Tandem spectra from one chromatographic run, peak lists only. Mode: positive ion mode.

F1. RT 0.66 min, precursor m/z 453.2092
strong (>30%): 453.2107
medium (5-30%): 393.2097 451.2135
weak (<5%): 116.0021 121.0312 133.0896 145.0998 147.9661 154.0653 181.0381 207.0539 219.1400 242.1013 251.0809 287.1526 316.0577 327.2029 331.1740 339.1090 354.0125 359.2562 365.1325 371.2372 373.0214 394.2091 397.3853 450.2398 451.4737

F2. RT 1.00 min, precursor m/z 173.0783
strong (>30%): 173.0786
medium (5-30%): 84.9591 89.9388 90.9028 109.9592 113.9653 114.0902 125.0179 125.9649 131.9293 131.9497 136.9276 150.0186 150.9391 154.0837 161.0465 167.9520
weak (<5%): 88.9747 109.0954 145.1221

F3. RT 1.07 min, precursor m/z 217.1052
strong (>30%): 217.1037
medium (5-30%): 80.0676 84.9598 99.0451 113.9588 116.0706 121.0634 162.9669 165.0064 175.0967 177.0011 181.1199 188.0049 199.9786 201.0306
weak (<5%): 119.0010 194.9483

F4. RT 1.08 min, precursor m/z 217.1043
strong (>30%): 217.1048
medium (5-30%): 89.0594 97.9900 99.0824 110.9143 135.9083 142.0809 150.9572 150.9795 180.9179 183.9251 193.0097

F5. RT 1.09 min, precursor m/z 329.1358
strong (>30%): 180.0866
medium (5-30%): 89.0581 89.0757 96.0225 120.0524 133.0855 138.0652 147.0677 151.0611 153.0450 165.0611 177.0220 181.0897 198.9718 311.0055
weak (<5%): 85.0120 103.0389 140.0450 150.0476 159.9423 177.1109 190.0703 246.9252 268.2707 275.0898 316.9372 326.9898 327.1701

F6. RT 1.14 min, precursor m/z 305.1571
strong (>30%): 305.1572
medium (5-30%): 167.0325 181.0430 195.8750 206.0490 212.9458 218.0070 268.0988 271.8961 281.0168 281.9233 300.9894 303.1427
weak (<5%): 98.1012 160.1004 176.0900 187.0619 235.0598 248.0857 249.0477 262.0073

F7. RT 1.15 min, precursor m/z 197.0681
strong (>30%): 140.0465 197.0660
medium (5-30%): 96.0392 109.0950 110.0371 110.0759 111.0568 111.9813 123.0772 126.9738 132.9612 134.9927 159.0904 176.0090 182.0228 190.9889

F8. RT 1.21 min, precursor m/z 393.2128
strong (>30%): 393.2084
medium (5-30%): 95.0851 127.0355 139.1202 149.0231 159.0051 161.1344 162.9933 192.9972 197.0235 197.0675 212.9436 219.0886 227.1984 249.0391 257.0893 259.0782 262.0803 306.3053 315.8354 326.8382 327.1749 330.1742 345.1914 350.0579 357.1411 366.1974 391.2049

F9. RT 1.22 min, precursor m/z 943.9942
strong (>30%): 943.9893
medium (5-30%): 234.8710 281.8950 481.0682 620.7889 694.2714 787.8725
weak (<5%): 236.9628 266.9746 293.9773 367.9972 629.5676 665.0089 688.7791 859.7418 865.7839 910.6459

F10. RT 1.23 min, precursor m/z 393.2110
strong (>30%): 393.2101
medium (5-30%): 99.0437 112.9662 133.1008 136.0517 148.0803 149.0228 150.0252 164.0078 167.0329 192.9937 200.9840 258.1793 288.1298 293.0771 295.1089 296.0743 309.1809 327.1682 328.1277 329.1772 332.2181 345.1847 347.1532 347.1863 348.8745 350.0364 357.2706

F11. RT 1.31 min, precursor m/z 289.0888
strong (>30%): 289.0887
medium (5-30%): 113.1043 131.9733 147.0806 163.1474 173.0831 174.9779 204.9408 210.9215 212.0119 215.0943 227.1954 231.0821 244.0459 246.0441 246.8962 260.0776 265.0956

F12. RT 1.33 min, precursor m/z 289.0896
strong (>30%): 289.0868
medium (5-30%): 130.0550 135.0644 151.0009 151.1112 154.9320 155.0438 167.0726 174.9647 176.9251 188.9824 199.0235 207.0118 207.0592 227.1945 231.0883 237.0382 237.0975 255.9233 269.2281 271.1471
weak (<5%): 227.8808

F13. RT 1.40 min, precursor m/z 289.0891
strong (>30%): 289.0912
medium (5-30%): 124.1183 215.0255 227.2008 265.0928
weak (<5%): 126.0101 128.0637 130.0838 133.0649 150.0955 173.1297 174.8952 180.0713 190.8752 210.1113 213.0786 243.0731 265.0604 268.8792 268.9790 272.1465 287.1121

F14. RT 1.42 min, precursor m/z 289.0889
strong (>30%): 289.0886
medium (5-30%): 119.0865 145.0985 177.0337 231.0892 238.8765 243.1376 245.9764 264.9047
weak (<5%): 158.0576 160.9104 183.0657 187.1204 200.9852 216.1008 216.1263 227.2020 261.0349

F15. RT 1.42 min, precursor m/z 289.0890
strong (>30%): 289.0896
medium (5-30%): 146.0437 170.1204 231.0828 264.9161
weak (<5%): 84.0911 165.0672 174.1274 187.9303 192.0964 206.9843 226.0333 234.0482 239.0154 247.0030 260.2094 262.9417 284.9271

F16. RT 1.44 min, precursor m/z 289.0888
strong (>30%): 289.0871
medium (5-30%): 86.0893 101.0625 111.1170 114.0644 122.1022 129.0517 156.0946 156.9369 174.9580 182.0399 227.1836 231.0835 243.0824 259.0721 272.9895 283.0714 287.1410
weak (<5%): 115.9443 158.1032 210.8660 256.1382 271.8575 274.9893

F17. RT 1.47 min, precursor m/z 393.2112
strong (>30%): 393.2108
medium (5-30%): 124.9680 149.0279 165.0035 221.0809 245.0357 299.8483 302.8578 315.2368 329.1765 330.1762 347.1820 349.1999 365.2039
weak (<5%): 138.9850 154.9389 195.0543 205.0161 207.0502 208.0465 218.0927 227.1697 271.8697 317.2682 348.1840 360.2255 371.0416 391.1817

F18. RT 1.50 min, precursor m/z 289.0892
strong (>30%): 289.0877
medium (5-30%): 95.0866 134.0583 165.1257 177.1632 178.0127 180.9948 209.1277 209.9563 216.8698 227.1976 228.2001 234.1523 239.1072 263.9096 287.1400
weak (<5%): 111.1068 148.0621

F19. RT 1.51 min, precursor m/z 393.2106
strong (>30%): 393.2080
medium (5-30%): 144.9936 149.0244 189.0365 191.0599 195.8906 216.9559 241.0534 256.9912 282.9751 327.1618 331.2162 334.1399 335.1966 347.1834 354.9018 391.1904
weak (<5%): 166.0838 170.9918 211.0125 224.1134 259.1293 329.1703 333.0905 338.6549 348.1829 366.2016 368.7095

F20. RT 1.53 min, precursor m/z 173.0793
strong (>30%): 173.0797
medium (5-30%): 84.9633 90.9021 97.0668 116.9635 125.9600 131.9234 149.9396 150.0124 155.0651 156.1065 167.9477

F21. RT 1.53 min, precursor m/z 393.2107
strong (>30%): 393.2144
medium (5-30%): 109.0975 129.0552 142.9777 149.0204 163.0419 164.0856 167.0380 178.9823 193.7946 199.0799 208.8932 211.0963 212.0660 223.0947 233.0090 241.0464 255.0275 291.1335 293.0135 301.2614 307.1273 327.1553 340.0270 347.1855 354.1657 370.2011 374.1259

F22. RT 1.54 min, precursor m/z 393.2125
strong (>30%): 393.2106
medium (5-30%): 164.1104 197.1544 327.1662 347.1906 365.1924 371.1821
weak (<5%): 149.0170 152.0696 160.9907 167.0319 187.0348 188.9162 191.0481 215.0141 225.1862 241.9940 250.0491 259.1127 269.9759 278.1044 292.9402 330.9674 331.2209 360.9574 368.0330 377.9319 391.2489

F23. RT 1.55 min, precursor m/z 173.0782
strong (>30%): 84.9625 150.0152 173.0781
medium (5-30%): 89.9441 90.0543 90.8985 131.0751 131.9284 132.0031 146.0647 149.9398 150.9463 166.0990 167.9501

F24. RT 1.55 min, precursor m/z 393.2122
strong (>30%): 393.2108
medium (5-30%): 124.9888 150.0465 171.0121 187.0022 201.0389 285.3195 303.1937 329.1834 338.2222 347.1928 365.2045 391.1928
weak (<5%): 149.0250 197.0488 201.0198 234.9665 259.8371 287.9476 293.0691 297.9215 307.1220 309.1522 312.1595 325.1636 344.8497 353.2241 375.1368

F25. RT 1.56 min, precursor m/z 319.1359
strong (>30%): 319.1360
medium (5-30%): 105.0334 115.0597 137.0689 143.0475 143.1079 164.9832 213.0170 216.8634 217.0390 229.1236 251.0157 252.9967 254.0996 254.2113 255.2220 258.0732 271.1021 273.1292 276.9827 294.9057 294.9955 301.1760
weak (<5%): 252.2271 253.9870 258.9895

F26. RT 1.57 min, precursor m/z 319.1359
strong (>30%): 319.1342
medium (5-30%): 83.0888 97.8540 101.0896 120.0579 131.0013 132.0284 164.9835 179.0105 187.0984 197.0803 197.9220 204.0977 212.0762 232.8466 234.9680 261.1232 266.8943 271.0776 273.1380 275.9091 293.8331 296.0424 313.2061 317.2056
weak (<5%): 113.9620

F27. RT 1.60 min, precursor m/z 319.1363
strong (>30%): 319.1398
medium (5-30%): 98.0710 106.0789 125.0977 180.0792 188.0744 195.9751 203.9391 216.9749 250.0795 261.1237 270.9797 271.9127 297.1187 298.8893 303.1386
weak (<5%): 295.1102

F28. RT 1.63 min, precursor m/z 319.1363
strong (>30%): 319.1364
medium (5-30%): 157.0736 161.0462 190.8817 195.9599 197.1273 207.0560 209.0376 262.9622 270.0733 289.0337 295.8892 299.0844 317.1182 317.2516
weak (<5%): 172.1999

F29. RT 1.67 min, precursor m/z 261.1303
strong (>30%): 261.1293
medium (5-30%): 131.9782 139.1128 146.0677 147.0089 161.9305 166.0043 185.0266 202.1172 219.0490 219.1138 227.0581 232.0294
weak (<5%): 241.0115

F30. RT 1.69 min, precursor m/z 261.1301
strong (>30%): 261.1284
medium (5-30%): 82.0665 84.0471 113.9622 132.1647 176.9866 179.0273 180.9542 196.0831 200.1053 207.0539 208.0642 216.0786 243.0617
weak (<5%): 175.9787

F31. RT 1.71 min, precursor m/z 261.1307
strong (>30%): 261.1292
medium (5-30%): 85.0394 125.0909 147.0771 155.9824 159.0778 167.0192 187.0596 193.9881 196.0319 201.8683 202.0818 218.1386 231.8961 237.9465 237.9777 249.1193
weak (<5%): 174.9776 189.0434 203.0868 257.2352

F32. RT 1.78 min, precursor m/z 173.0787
strong (>30%): 173.0773
medium (5-30%): 84.9627 85.0671 89.9577 90.9039 129.9775 131.9286 131.9743 136.0237 143.9967 148.9741 150.0125 155.1051 157.9672
weak (<5%): 144.0720 144.1310

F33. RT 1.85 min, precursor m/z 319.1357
strong (>30%): 319.1366
medium (5-30%): 261.1232 317.1617
weak (<5%): 98.0335 107.0840 125.0701 128.0607 130.0379 163.1455 172.0872 184.0672 184.0984 188.9868 189.1016 197.0851 219.0988 227.0294 244.0982 246.0936 257.1050 266.9155 277.8694 278.8875 286.1201 288.8798 300.8885 303.1480 316.2680

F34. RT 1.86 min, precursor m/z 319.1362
strong (>30%): 319.1363
medium (5-30%): 95.0867 167.0831 255.2397 268.9888 271.9038 272.8521 285.1286 287.9440 303.1358 317.0701
weak (<5%): 76.9692 112.1125 151.0583 164.8076 168.9180 181.0405 199.1687 251.8831 261.1260 261.8967 266.9147 277.0218 296.9087 303.2341 317.2852

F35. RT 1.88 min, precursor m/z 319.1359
strong (>30%): 319.1360
medium (5-30%): 157.0732 183.0734 191.1819 192.0928 209.0948 211.1337 275.0788 303.1389
weak (<5%): 84.0508 153.0226 176.0699 193.0926 204.1039 209.0429 216.1002 246.1342 261.0970 261.1288 272.8510 285.6842 285.8948 289.0840 300.1017 303.2047 313.0385 317.1151 317.1593

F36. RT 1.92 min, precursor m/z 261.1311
strong (>30%): 138.0931 145.9671 152.9337 159.1024 196.9253 199.1361 200.9508 203.8798 205.0141 209.9672 215.0921 236.9437 241.2329 250.0991 254.9220

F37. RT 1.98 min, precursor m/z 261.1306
strong (>30%): 261.1327
medium (5-30%): 84.0456 107.0803 124.0461 125.0976 130.1255 158.0801 165.0931 166.1212 189.0417 192.0151 199.0580 205.0352 220.9576 232.0822 254.9572 259.1243

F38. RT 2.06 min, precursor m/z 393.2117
strong (>30%): 393.2100
medium (5-30%): 199.0138 200.9729 204.0422 248.0671 257.0905 273.0950 281.1254 287.2068 305.1501 307.1207 329.1776 336.9112 347.1936
weak (<5%): 128.0184 149.9885 156.9960 216.0975 250.9074 300.1063 305.0704 323.1640 330.1420 345.2342 349.9982 363.2380 365.1921 372.0162

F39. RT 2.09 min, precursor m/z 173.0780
strong (>30%): 173.0778
medium (5-30%): 84.9572 126.0297 130.9662 131.9298 131.9724 137.0602 143.9946 149.9548 150.0183

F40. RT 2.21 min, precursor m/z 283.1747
strong (>30%): 89.0607 133.0856 283.1730
medium (5-30%): 95.0818 107.0704 124.0857 177.1081 239.1489
weak (<5%): 81.0686 85.0651 87.0442 97.1029 105.8849 123.0779 128.1068 133.9263 134.0872 139.0154 145.0277 178.1057 185.9286 195.0882 195.1231 204.0994 226.0403 246.1050 265.1652 267.1191

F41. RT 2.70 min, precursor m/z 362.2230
strong (>30%): 89.0601 133.0855
medium (5-30%): 80.0553 87.0451 90.0635 102.0683 124.0811 134.0896 146.0931 155.0989 177.1118
weak (<5%): 107.0704 111.0723 131.0723 142.0902 178.1178 221.1396

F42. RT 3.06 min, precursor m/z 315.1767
strong (>30%): 315.1809
medium (5-30%): 85.0665 121.0658 129.0711 133.0626 140.0793 143.0933 147.0869 149.0580 152.0696 170.0956 182.0935 185.1026 196.1029 200.1385 221.1437 227.0733 227.1121 229.1303 240.0872 255.1065 256.1167 257.1248 269.1227 287.1397 297.1189 313.1990 313.2360

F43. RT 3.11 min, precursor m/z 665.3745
strong (>30%): 665.3734
medium (5-30%): 89.0607 133.0853 221.1385
weak (<5%): 81.9942 102.0718 111.0735 117.0908 124.0834 143.0968 144.0794 147.0542 155.1022 168.1106 177.1134 179.0007 188.1048 212.1434 219.7837 229.1362 265.1630 271.1778 333.1005 437.2404 465.2164 570.4177 650.3405 662.3500

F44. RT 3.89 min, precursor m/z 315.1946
strong (>30%): 83.0505 95.0492 95.0846 119.0870 121.1007 129.0691 131.0851 133.1014 135.1157 143.0861 145.1029 147.0804 159.1170 161.0962 161.1323 165.0718 171.1162 173.0975 175.1494 177.0910 185.0270 189.1273 195.1162 199.1120 203.1417 204.1484 269.1888 297.1838

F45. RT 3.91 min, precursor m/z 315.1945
strong (>30%): 83.0501 105.0692 161.1333 171.1168 185.0280 187.1458 189.1246 203.1425 204.1475 219.1374 269.1905 289.1503 297.1868 313.1893 315.1982
medium (5-30%): 91.0559 93.0708 95.0852 112.0493 113.0972 133.0985 145.0977 157.1021 173.1325 187.1120 191.1421 213.1275 231.1350

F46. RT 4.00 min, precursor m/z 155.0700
strong (>30%): 155.0728
medium (5-30%): 81.0358 81.0699 95.0500 97.0617 112.0536 125.0582 127.0740 128.0759 129.1438

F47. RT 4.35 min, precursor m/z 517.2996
strong (>30%): 517.2992
medium (5-30%): 105.0690 107.0874 203.1815 275.2000 459.2928 515.3561
weak (<5%): 79.0558 95.0872 131.0889 145.1014 147.1181 157.1028 160.1260 162.1346 163.1501 173.1345 174.1372 199.1684 243.2114 257.1934 258.2076 263.2034 335.2205 363.1635 443.2662 460.3060 514.3347

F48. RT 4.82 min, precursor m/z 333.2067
strong (>30%): 231.1001 315.1939 333.2042
medium (5-30%): 95.0836 109.1013 111.0438 115.0572 131.0869 151.0787 161.0599 171.0838 175.0774 181.0717 185.0978 188.0888 193.1232 209.1284 217.1252 219.1027 227.1428 227.2024 233.1156 237.1267 259.1324 287.1964 297.1812 315.2268 316.2015

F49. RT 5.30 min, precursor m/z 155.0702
strong (>30%): 95.0499 124.0519 127.0753 155.0725
medium (5-30%): 81.0335 82.0433 96.0528 97.0618 112.0526 113.0576 125.0605

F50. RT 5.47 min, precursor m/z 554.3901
strong (>30%): 227.2002
medium (5-30%): 228.2053 255.2299 551.3264 554.3882
weak (<5%): 81.0710 89.0598 93.0705 95.0855 123.1151 133.0848 177.1121 229.2080 257.2223 317.2800 509.3624 552.3243

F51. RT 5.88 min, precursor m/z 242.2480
strong (>30%): 242.2478
weak (<5%): 95.0867 97.0297 97.0974 137.0965 177.1265 199.1329 230.0428

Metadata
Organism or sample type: Homo sapiens
Instrument: maXis
Preparation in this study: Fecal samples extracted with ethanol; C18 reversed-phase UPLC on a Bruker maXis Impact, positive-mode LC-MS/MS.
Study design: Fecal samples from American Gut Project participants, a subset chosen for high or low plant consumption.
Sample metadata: material: feces; method: C18 RP-UPLC, Bruker maXis Impact, positive mode; extract: ethanol
Data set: AGP high/low plant consumption subset
